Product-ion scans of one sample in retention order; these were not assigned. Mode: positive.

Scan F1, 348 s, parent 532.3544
# m/z (Th)	abundance
85.0063	52
89.8853	72
115.0324	55
130.8393	55
263.0466	264
319.1089	651
375.1722	999
431.2334	494
487.2983	232
532.3591	212

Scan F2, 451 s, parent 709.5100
# m/z (Th)	abundance
75.0543	22
81.0701	26
95.0856	27
134.9816	246
327.0776	112
328.0816	73
383.1387	218
384.1436	223
439.2029	351
440.2052	465
469.3192	23
495.2644	479
496.2682	999
551.3279	179
552.3317	595
575.4984	44
597.4826	296
607.3903	139
608.3938	723
644.9627	26
663.4468	25
664.4585	466

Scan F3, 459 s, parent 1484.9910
# m/z (Th)	abundance
79.0543	29
86.0963	300
93.0698	15
105.0701	19
109.1010	19
124.9999	81
146.9814	326
160.8925	18
184.0731	999
225.1006	19
563.1761	22
579.7209	19
595.4676	27
617.4537	199
627.4141	19
741.4409	169
778.5330	84
800.5190	212

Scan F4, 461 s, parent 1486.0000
# m/z (Th)	abundance
86.0964	224
93.0698	14
121.1007	13
124.9996	59
128.1674	11
146.9816	218
184.0731	999
185.0766	82
296.0990	10
387.2187	10
400.3819	13
596.4783	11
617.4523	91
618.4547	49
663.3839	11
741.4470	17
742.4471	48
766.2144	12
778.5345	40
779.5443	38
800.5178	65
801.5261	67

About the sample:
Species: Cucumis melo
Mass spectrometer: Q Exactive
Root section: mitad
Extract: methanol
Material: radicle section (root)
Treatment: Bacillus subtilis tasA mutant
Time: 5 days after seed treatment
Study: Roots metabolome analysis bacteria
Keywords: roots, muskmelon, bacillus subtilis, pgp
